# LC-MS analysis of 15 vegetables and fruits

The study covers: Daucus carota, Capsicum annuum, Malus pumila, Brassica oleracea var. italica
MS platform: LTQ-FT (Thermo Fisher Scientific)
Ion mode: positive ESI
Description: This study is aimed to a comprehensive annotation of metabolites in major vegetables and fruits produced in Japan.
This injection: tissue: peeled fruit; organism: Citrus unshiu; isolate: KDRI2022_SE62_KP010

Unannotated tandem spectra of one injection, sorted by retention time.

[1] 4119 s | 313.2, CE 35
m/z        intensity
=====================
295.2      999
277.2      86
296.4      53

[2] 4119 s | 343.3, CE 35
m/z        intensity
=====================
325.2      999
307.3      36

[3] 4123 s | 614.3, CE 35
m/z        intensity
=====================
596.0      999
578.2      491
597.6      328
364.3      290
507.5      283
320.1      233
303.5      217
472.1      195
193.0      165
596.9      165
508.3      155
581.6      153
474.2      145
568.4      145
570.7      123
468.2      118
309.2      111
409.2      109

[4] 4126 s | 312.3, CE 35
m/z        intensity
=====================
294.3      999

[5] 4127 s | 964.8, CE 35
m/z        intensity
=====================
947.4      999
926.9      665
902.2      546
928.1      471
859.2      352
923.4      308
946.2      259
877.1      106

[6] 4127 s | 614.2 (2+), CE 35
m/z        intensity
=====================
596.0      999
524.0      977
540.5      863
596.6      844
553.5      780
539.3      725
332.5      724
554.4      673
484.2      594
600.2      577
309.4      550
357.3      533
399.4      511
456.3      437
577.5      416
536.3      394
993.5      374
367.4      340

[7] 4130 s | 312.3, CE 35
m/z        intensity
=====================
294.3      999

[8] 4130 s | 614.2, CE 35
m/z        intensity
=====================
596.2      999
581.2      412
311.2      377
423.4      361
568.8      355
553.4      330
576.7      317
452.4      316
562.1      311
320.9      296
573.2      285
406.0      280
455.8      254
578.3      254
393.2      230
512.2      227
522.1      227
539.3      211

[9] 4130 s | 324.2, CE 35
m/z        intensity
=====================
268.1      999
212.1      36

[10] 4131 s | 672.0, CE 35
m/z        intensity
=====================
653.2      999
346.9      930
567.6      851
582.8      702
612.7      685
332.4      684
425.6      568
483.1      545
630.8      515
597.5      507
635.6      507
625.4      471
640.2      461
419.0      440
598.3      439
339.0      397
503.3      390
366.3      389

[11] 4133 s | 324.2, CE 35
m/z        intensity
=====================
268.1      999
212.1      34

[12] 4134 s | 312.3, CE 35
m/z        intensity
=====================
294.3      999

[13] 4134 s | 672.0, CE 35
m/z        intensity
=====================
653.3      999
635.3      702
625.3      427
365.6      419
660.1      400
607.2      383
235.2      351
567.2      303
547.2      288
585.3      275
339.1      264
349.1      261
315.3      258
523.4      258
354.1      223
636.2      208
551.5      200
489.2      189

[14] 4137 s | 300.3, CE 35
m/z        intensity
=====================
282.2      999

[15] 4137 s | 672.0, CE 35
m/z        intensity
=====================
653.5      999
508.9      711
300.3      538
636.2      503
583.9      497
308.9      491
654.3      460
499.4      404
611.4      399
655.8      386
368.1      370
465.1      359
428.3      357
630.7      354
545.2      333
217.2      330
304.9      320
597.5      318

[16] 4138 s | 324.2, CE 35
m/z        intensity
=====================
268.1      999
212.1      36

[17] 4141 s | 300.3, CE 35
m/z        intensity
=====================
282.2      999

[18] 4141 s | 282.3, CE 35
m/z        intensity
=====================
264.3      999
252.2      531
265.3      118
121.0      75
135.0      73
92.9       55
94.9       50
109.0      46
99.9       35
106.9      33

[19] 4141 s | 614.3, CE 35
m/z        intensity
=====================
596.0      999
282.4      696
524.7      489
596.7      460
351.3      406
300.0      390
586.7      359
581.6      337
325.2      304
366.2      265
301.4      258
589.8      257
568.3      215
263.3      212
571.4      207
404.3      187
569.4      187
222.9      187

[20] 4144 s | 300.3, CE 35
m/z        intensity
=====================
282.3      999

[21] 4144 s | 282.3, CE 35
m/z        intensity
=====================
264.3      999
252.3      582
265.3      123
121.0      75
135.0      65
94.9       62
93.0       50
247.2      47
109.0      40
210.9      37
149.0      35
82.9       35
107.0      33

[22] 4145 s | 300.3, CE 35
m/z        intensity
=====================
283.2      999

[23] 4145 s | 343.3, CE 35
m/z        intensity
=====================
325.2      999
307.2      37

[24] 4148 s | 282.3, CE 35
m/z        intensity
=====================
264.3      999
252.3      518
265.3      151
94.9       84
121.0      67
135.0      67
109.0      42
247.3      42
149.1      36
106.9      36
92.9       34

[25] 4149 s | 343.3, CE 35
m/z        intensity
=====================
325.2      999
307.2      42

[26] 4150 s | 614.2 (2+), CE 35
m/z        intensity
=====================
597.3      999
466.4      939
596.6      925
595.5      828
586.3      797
407.4      750
301.2      629
540.1      596
353.2      542
293.5      528
473.6      527
578.6      512
380.3      502
409.4      495
551.2      402
372.2      397
212.8      395
553.6      355

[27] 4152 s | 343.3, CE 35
m/z        intensity
=====================
325.2      999
307.3      39

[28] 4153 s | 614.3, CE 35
m/z        intensity
=====================
596.3      999
283.4      732
605.4      599
265.5      527
595.5      518
300.2      453
555.1      440
549.5      437
439.5      403
517.4      360
503.8      324
282.4      309
377.0      296
569.2      281
579.5      249
423.1      242
599.3      219
286.0      218

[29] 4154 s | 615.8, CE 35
m/z        intensity
=====================
597.4      999
580.1      965
393.2      933
598.3      853
253.4      828
281.4      653
529.2      622
361.1      582
460.5      523
566.2      517
569.2      517
571.4      472
483.4      445
606.7      442
383.2      423
527.1      419
541.3      415
425.3      396

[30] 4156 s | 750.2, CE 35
m/z        intensity
=====================
628.7      999
731.6      999
617.7      763
715.3      656
589.0      623
691.5      598
422.2      533
688.1      531
473.1      478
714.3      475
608.4      448
657.1      445
713.5      415
519.4      389
308.5      339
463.2      333
625.6      333
564.4      330

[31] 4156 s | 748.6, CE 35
m/z        intensity
=====================
712.3      999
730.0      998
616.7      995
600.5      817
716.0      677
731.5      584
611.0      576
730.7      535
385.1      420
393.8      419
586.2      417
673.3      380
504.5      347
361.9      326
556.3      312
702.1      309
353.3      290
410.4      290

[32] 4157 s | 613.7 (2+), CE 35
m/z        intensity
=====================
596.8      999
598.7      768
579.2      765
595.9      673
595.1      608
576.4      456
483.4      448
429.3      395
473.9      349
569.3      344
553.5      320
580.4      305
586.3      305
581.4      299
351.3      294
567.2      277
363.4      276
455.4      275

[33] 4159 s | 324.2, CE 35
m/z        intensity
=====================
268.1      999

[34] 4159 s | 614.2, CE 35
m/z        intensity
=====================
514.2      999
594.9      841
568.0      751
595.8      644
560.2      628
578.4      596
386.1      539
570.4      464
596.5      456
526.3      376
466.3      370
470.1      366
321.4      358
320.1      353
480.0      353
451.1      351
283.5      330
409.5      325

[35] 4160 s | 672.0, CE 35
m/z        intensity
=====================
653.2      999
654.1      755
630.4      578
626.6      440
367.1      437
623.6      374
455.3      369
382.3      356
323.1      354
483.2      333
515.4      290
481.2      280
439.2      272
473.1      256
376.3      247
625.8      245
541.3      217
371.1      210

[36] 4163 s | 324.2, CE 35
m/z        intensity
=====================
268.2      999

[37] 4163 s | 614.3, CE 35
m/z        intensity
=====================
595.6      999
596.6      387
540.3      344
524.7      298
541.1      281
578.1      275
367.4      275
309.5      268
555.7      264
605.7      260
529.4      244
421.7      240
450.0      224
400.4      210
180.7      208
372.0      185
568.6      173
590.8      166

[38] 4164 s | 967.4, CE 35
m/z        intensity
=====================
916.1      999
429.2      779
913.3      566
611.3      447
766.5      444
949.1      335
786.9      295
883.8      229
699.3      191
612.4      116

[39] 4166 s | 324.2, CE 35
m/z        intensity
=====================
268.1      999
212.1      33

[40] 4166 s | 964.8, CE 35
m/z        intensity
=====================
663.1      999
786.9      830
947.3      737
886.1      409
830.7      373
673.2      361
868.0      294
946.5      213
699.5      183
866.3      153

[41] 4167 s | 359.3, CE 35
m/z        intensity
=====================
341.2      999
323.3      104
251.2      48
179.1      42
265.3      37
211.0      36
245.1      33
122.9      31
209.2      31
313.2      31

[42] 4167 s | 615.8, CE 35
m/z        intensity
=====================
597.3      999
387.2      330
411.3      323
598.0      322
423.2      314
351.0      298
295.2      296
472.5      292
237.1      288
596.0      278
571.3      272
582.3      257
409.2      255
429.1      239
527.3      225
543.3      205
341.4      202
525.8      196

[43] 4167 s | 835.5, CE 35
m/z        intensity
=====================
817.2      999
807.3      733
680.7      704
573.2      676
691.3      653
427.3      642
575.5      598
267.1      561
789.4      500
313.1      457
504.6      451
429.5      431
387.4      377
793.1      375
296.2      348
485.3      328
547.4      321
661.7      285

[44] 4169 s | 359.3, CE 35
m/z        intensity
=====================
341.3      999
251.2      102
342.2      94
271.1      51
265.1      45
323.2      44
209.1      42
313.2      42
197.1      41
315.3      39
211.1      39
201.0      38
270.3      34
269.3      32

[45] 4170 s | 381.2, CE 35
m/z        intensity
=====================
363.3      999
323.2      81
335.1      71
321.0      69
364.4      46
293.1      45

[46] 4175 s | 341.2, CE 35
m/z        intensity
=====================
325.2      999
307.3      45

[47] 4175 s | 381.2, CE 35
m/z        intensity
=====================
363.3      999
362.7      126
323.2      65
267.2      58
293.4      56
321.2      47
338.7      36
251.3      36
353.4      35
371.6      31

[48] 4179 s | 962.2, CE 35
m/z        intensity
=====================
944.4      999
427.4      851
772.7      821
477.3      532
713.6      452
670.8      372
625.5      271
936.6      271

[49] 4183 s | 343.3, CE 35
m/z        intensity
=====================
325.3      999
307.3      51
324.3      45

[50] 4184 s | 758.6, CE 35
m/z        intensity
=====================
740.5      999
569.4      719
629.5      325
661.5      272
511.3      261
350.2      224
714.3      222
717.3      220
474.2      219
644.2      209
502.8      206
514.2      201
332.6      180
281.3      180
626.2      170
297.1      153
488.2      135
624.6      132

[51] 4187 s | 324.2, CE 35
m/z        intensity
=====================
268.1      999

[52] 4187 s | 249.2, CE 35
m/z        intensity
=====================
172.9      999
231.1      305
114.9      280
116.9      103
175.0      88
203.0      55
100.9      51
193.1      49
207.1      49
191.1      39
221.1      38

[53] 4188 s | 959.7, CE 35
m/z        intensity
=====================
361.2      999
917.0      957
923.1      815
946.2      792
637.5      332
871.0      327
327.0      189
495.5      138

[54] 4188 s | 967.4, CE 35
m/z        intensity
=====================
604.7      999
593.2      820
387.3      739
705.7      696
923.8      400
473.5      241
783.7      154

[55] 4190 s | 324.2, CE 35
m/z        intensity
=====================
268.1      999
212.0      41

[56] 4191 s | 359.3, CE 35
m/z        intensity
=====================
341.2      999
344.1      236
323.4      96
251.2      82
313.2      74
350.1      57
359.2      55
301.3      54
342.3      48
317.3      46
212.8      44
209.0      42
285.2      41
271.1      38
270.0      37
310.5      34
268.9      34
233.2      33

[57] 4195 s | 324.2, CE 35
m/z        intensity
=====================
268.1      999
212.1      33

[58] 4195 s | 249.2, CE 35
m/z        intensity
=====================
172.9      999
231.0      296
114.9      280
175.0      124
116.9      110
207.1      71
221.1      67
189.0      66
203.1      59
190.9      56
100.9      55
193.0      50
151.1      47
208.1      38
179.1      36

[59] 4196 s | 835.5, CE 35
m/z        intensity
=====================
797.7      999
817.2      876
787.9      668
411.0      535
661.2      535
301.0      477
655.6      411
582.2      387
778.5      363
653.6      346
551.3      346
608.1      343
816.4      341
319.3      314
785.5      307
575.2      306
429.0      279
808.8      273

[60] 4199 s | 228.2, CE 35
m/z        intensity
=====================
193.1      999
211.1      692
175.1      634
210.2      421
96.9       55
95.0       47
109.0      40
151.0      36
133.0      33
147.0      30

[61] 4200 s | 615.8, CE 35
m/z        intensity
=====================
369.2      999
597.2      819
580.7      493
548.6      456
441.3      437
597.9      416
385.0      369
579.3      366
555.5      354
519.1      353
562.2      331
541.5      324
566.4      316
522.6      310
323.2      273
569.0      269
223.3      266
422.4      262

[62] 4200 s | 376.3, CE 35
m/z        intensity
=====================
359.2      999
358.2      548
341.3      349
335.2      189
348.4      139
256.4      112
313.2      111
316.3      104
224.3      97
299.2      89
332.1      76
334.3      72
330.0      70
257.3      68
347.2      67
136.8      65
152.9      63
319.5      57

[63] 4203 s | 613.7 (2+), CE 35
m/z        intensity
=====================
596.3      999
597.1      896
538.5      589
527.4      469
478.2      437
570.7      348
426.6      331
503.1      329
431.3      312
607.9      308
598.1      283
568.6      276
1157.4     276
271.1      258
586.2      256
373.4      252
530.5      246
524.3      238

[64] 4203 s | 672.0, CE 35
m/z        intensity
=====================
653.7      999
653.1      370
573.5      339
626.2      310
625.4      309
497.6      253
526.9      243
636.2      210
452.4      206
443.5      186
315.1      180
525.3      176
595.0      161
277.2      151
455.3      149
263.3      147
613.2      142
631.5      135

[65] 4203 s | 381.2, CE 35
m/z        intensity
=====================
363.2      999
364.4      64
323.3      53
321.1      45
251.1      41
335.2      41
307.1      38
193.0      35

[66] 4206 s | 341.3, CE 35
m/z        intensity
=====================
325.2      999
307.2      38

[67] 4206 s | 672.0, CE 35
m/z        intensity
=====================
653.3      999
654.3      686
568.3      523
663.8      522
620.2      402
625.4      341
637.2      317
416.3      314
531.2      298
593.7      284
369.3      251
419.4      248
572.8      243
411.1      240
457.2      217
391.4      210
526.2      196
610.2      190

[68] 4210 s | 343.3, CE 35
m/z        intensity
=====================
325.2      999
307.2      46

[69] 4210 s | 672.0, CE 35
m/z        intensity
=====================
653.3      999
654.2      849
423.8      538
551.3      494
625.2      436
481.2      426
541.4      419
581.6      305
625.9      294
583.3      291
280.8      274
565.9      273
557.1      273
535.4      273
340.3      270
491.2      251
473.5      243
442.3      225

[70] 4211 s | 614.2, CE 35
m/z        intensity
=====================
553.4      999
595.5      938
578.1      786
596.3      699
363.0      611
295.4      580
568.2      547
307.6      497
477.5      493
555.2      444
337.9      431
340.9      396
452.1      387
441.1      371
282.2      368
381.2      361
526.5      356
528.1      348

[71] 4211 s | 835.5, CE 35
m/z        intensity
=====================
819.4      999
257.0      435
546.2      349
817.7      286
457.4      265
576.5      239
707.5      235
367.2      230
566.4      219
449.5      215
293.3      209
649.8      169
775.7      157
539.5      155
818.6      148
353.1      138
627.4      97
669.4      96

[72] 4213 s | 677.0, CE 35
m/z        intensity
=====================
658.4      999
659.4      641
622.7      621
641.1      567
631.1      501
569.4      490
253.3      447
403.3      428
647.4      414
563.3      333
420.6      321
307.3      290
530.5      277
263.8      276
636.0      272
341.1      260
347.4      259
386.2      258

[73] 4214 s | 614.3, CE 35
m/z        intensity
=====================
519.5      999
596.3      863
597.9      651
535.7      474
614.3      415
327.3      408
523.7      406
597.2      385
595.2      352
578.4      348
267.2      346
399.1      331
312.2      317
569.0      307
481.4      291
410.3      276
358.3      261
605.1      260

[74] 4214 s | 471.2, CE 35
m/z        intensity
=====================
425.3      999
367.2      481
427.2      463
453.3      321
409.3      319
383.2      273
339.3      191
435.3      152
430.2      148
161.0      127
391.3      100
363.2      86
365.0      77
177.0      77
217.7      74
349.3      73
381.1      65
321.2      63
